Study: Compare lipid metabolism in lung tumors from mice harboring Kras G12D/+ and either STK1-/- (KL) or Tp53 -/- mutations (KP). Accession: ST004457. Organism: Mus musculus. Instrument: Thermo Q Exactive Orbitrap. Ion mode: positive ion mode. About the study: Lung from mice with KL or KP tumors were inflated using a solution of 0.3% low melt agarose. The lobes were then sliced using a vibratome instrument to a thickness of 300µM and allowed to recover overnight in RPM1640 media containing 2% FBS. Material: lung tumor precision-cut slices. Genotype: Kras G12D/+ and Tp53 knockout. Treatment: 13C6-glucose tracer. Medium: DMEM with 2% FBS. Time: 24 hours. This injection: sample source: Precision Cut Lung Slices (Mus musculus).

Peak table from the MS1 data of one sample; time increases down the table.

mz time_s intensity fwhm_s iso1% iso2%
802.758 840 1.7e6 13 - -
815.801 840 1.6e6 10 68 88
819.815 840 1.5e6 12 - -
822.730 840 1.5e6 5 42 32
714.603 840 1.3e6 8 49 -
818.812 840 1.2e6 10 - -
821.822 840 1.2e6 15 - -
798.682 840 8.7e5 13 61 -
615.579 840 8.6e5 8 - -
852.647 840 7.8e5 8 - -
877.650 840 7.7e5 6 - -
1000.811 840 6.5e5 8 - -
632.634 841 3.2e6 6 55 16
667.597 842 3.8e6 7 45 -
642.617 842 2.4e6 6 - -
651.532 842 1.7e6 6 58 -
886.858 842 9.9e5 9 56 -
761.578 842 8.6e5 9 - -
806.569 842 7.5e5 6 - -
746.605 842 7.0e5 5 - -
664.587 842 6.5e6 7 41 14
918.694 842 4.4e6 7 64 27
660.628 842 3.8e6 7 46 -
921.704 842 2.5e6 6 57 42
632.560 842 1.9e6 6 40 -
650.645 842 1.4e6 4 65 -
614.576 842 1.2e6 6 - -
611.539 842 9.0e5 14 46 -
823.828 842 8.9e5 7 - -
945.730 842 8.5e5 20 - -
878.758 842 6.3e5 13 - -
803.700 843 7.2e6 6 67 23
610.612 843 1.3e6 5 41 -
636.558 843 1.2e6 5 38 -
626.571 843 6.8e5 9 - -
978.773 843 6.7e5 5 - -
717.637 844 4.5e6 17 33 9
802.668 844 4.0e6 6 44 -
844.727 844 3.7e6 14 53 -
643.621 844 1.0e6 6 - -
681.618 844 7.6e6 6 45 11
597.569 844 5.4e6 5 25 -
784.621 844 1.1e6 7 57 -
826.722 844 9.6e5 6 - -
591.534 844 7.5e5 6 33 -
838.712 845 3.6e6 6 53 -
899.711 845 1.4e6 7 - -
897.704 845 2.6e6 8 - -
606.554 845 1.1e6 5 - -
534.325 846 1.7e6 4 54 -
587.539 846 1.3e6 6 34 -
799.668 846 1.0e6 7 69 -
622.577 846 3.6e6 6 40 -
894.693 846 3.0e6 8 62 -
1067.643 846 2.6e6 10 - -
838.631 846 6.8e5 9 60 -
853.654 847 2.0e6 8 57 24
898.706 847 1.7e6 7 - -
654.639 847 1.0e6 6 55 -
830.717 847 7.1e5 8 - -
568.565 848 6.7e5 7 - -
1068.647 848 2.1e6 10 - -
636.628 849 1.7e6 6 36 -
1656.407 849 1.6e6 6 101 60
1530.376 850 7.9e5 5 - -
1069.650 850 9.8e5 9 - -
1004.789 850 9.1e5 7 64 -
1460.290 850 6.7e5 3 - -
863.697 851 3.5e6 9 57 22
644.595 851 5.6e6 5 40 11
1244.218 851 2.1e6 4 63 63
681.660 851 1.1e6 5 44 -
1266.201 851 9.8e5 5 98 -
509.492 851 8.7e5 5 - -
890.722 852 1.9e6 13 - -
672.592 852 1.2e6 5 41 -
660.568 852 6.9e5 4 - -
664.587 852 6.0e6 6 49 -
586.592 852 1.7e6 7 44 -
943.714 852 8.9e5 9 - -
946.726 852 7.2e5 20 79 -
1270.235 853 3.5e6 5 99 49
647.561 853 1.2e6 7 - -
880.677 853 6.9e5 9 - -
538.527 853 4.5e6 5 20 10
1292.217 853 2.4e6 4 101 54
677.654 854 1.4e6 6 - -
818.663 855 3.6e6 8 - -
928.805 855 2.3e6 24 - -
654.665 855 2.0e6 6 - -
906.259 855 1.8e6 6 - -
636.655 855 1.8e6 5 - -
907.259 855 1.6e6 6 80 -
571.549 855 1.4e6 7 - -
1579.380 855 9.5e5 7 - -
876.683 855 7.5e5 10 - -
828.684 855 1.5e6 16 - -
1303.295 855 1.5e6 5 101 56
1325.276 855 1.3e6 5 79 43
821.673 855 1.2e6 9 - -
1556.392 856 1.3e6 5 85 40
600.608 856 8.6e5 4 - -
612.607 856 5.5e6 7 46 12
570.545 856 3.8e6 6 - -
622.578 856 3.7e6 8 44 18
553.519 856 2.9e6 5 34 -
1554.382 856 7.2e5 9 78 -
1577.373 856 6.4e5 10 - -
819.666 857 1.7e6 9 - -
810.637 857 7.9e5 5 57 -
707.677 857 4.3e6 8 42 13
686.584 857 4.0e6 8 54 -
829.686 857 8.0e5 14 - -
673.620 857 6.5e5 13 - -
1575.361 858 7.2e5 3 78 -
1553.376 858 6.9e5 14 - -
1578.375 858 8.2e5 10 - -
706.681 858 6.6e5 6 - -
802.632 859 5.3e6 8 55 20
814.713 859 4.4e6 6 - -
782.759 859 2.3e6 24 - -
669.628 859 1.0e6 12 - -
847.689 859 2.9e6 11 - -
836.695 859 7.1e5 6 - -
600.555 860 1.1e6 6 45 -
845.682 860 5.2e6 15 - -
671.573 860 2.9e6 11 - -
718.538 860 6.6e5 9 - -
927.741 861 2.2e6 12 74 -
652.659 861 1.3e6 6 60 -
791.695 861 7.5e5 13 - -
1270.159 861 6.8e5 4 68 -
920.753 861 6.2e5 9 - -
931.842 861 4.3e6 19 58 36
928.830 861 4.2e6 23 71 -
930.751 861 2.8e6 16 52 22
852.683 861 2.0e6 8 60 -
932.806 861 2.0e6 16 - -
848.692 861 1.9e6 13 56 26
902.760 861 1.5e6 12 57 23
886.780 861 1.2e6 19 - -
597.545 861 1.1e6 6 44 -
771.647 861 8.7e5 13 52 -
892.864 861 7.7e5 16 - -
908.806 862 5.9e6 19 - -
887.780 862 3.1e6 19 53 -
1000.834 862 2.7e6 19 77 33
622.537 862 2.2e6 5 41 -
940.738 862 1.8e6 9 67 -
619.527 862 1.6e6 6 46 -
846.685 862 1.5e6 14 - -
672.576 862 1.5e6 12 - -
783.762 862 1.3e6 22 - -
858.738 862 1.0e6 6 47 -
866.662 862 6.9e5 11 - -
652.586 862 6.7e5 6 - -
884.770 862 3.0e6 18 61 -
889.855 862 9.0e5 13 76 -
895.873 862 8.6e5 9 - -
828.647 863 4.8e6 7 53 18
654.648 863 1.3e6 7 35 -
891.860 863 1.1e6 18 - -
636.639 863 9.2e5 6 - -
934.851 863 6.9e5 13 - -
753.428 863 6.0e6 6 36 -
577.517 863 5.1e6 7 41 -
1225.138 863 1.6e6 5 73 39
790.692 863 1.4e6 11 - -
846.751 863 1.4e6 9 76 21
893.867 863 9.8e5 17 - -
593.490 863 6.5e5 5 - -
930.838 864 1.4e6 17 - -
628.551 864 1.2e6 6 - -
1030.804 864 7.4e5 13 - -
889.786 864 6.7e5 15 - -
631.567 864 2.2e6 6 - -
635.635 865 1.1e6 6 - -
879.703 865 6.4e5 10 - -
876.646 866 3.0e6 6 53 23
845.662 866 1.4e6 8 53 -
596.561 867 6.4e6 6 39 -
826.713 867 1.8e6 7 - -
961.795 867 7.4e5 15 - -
1323.270 867 7.1e5 6 - -
1552.365 867 6.7e5 14 - -
867.727 867 4.6e6 14 45 11
878.700 867 1.2e6 9 - -
1344.248 867 7.0e5 6 - -
958.786 867 6.5e5 18 - -
653.549 868 1.1e6 12 49 -
1322.266 868 6.3e5 5 - -
976.812 869 2.9e6 23 - -
1345.251 869 7.0e5 8 - -
670.577 869 5.4e6 6 - -
712.600 869 6.6e5 7 - -
696.626 870 6.8e6 6 43 13
920.851 870 2.4e6 20 - -
854.699 870 8.6e5 12 - -
626.571 870 7.3e5 8 47 -
977.815 870 1.4e6 19 45 -
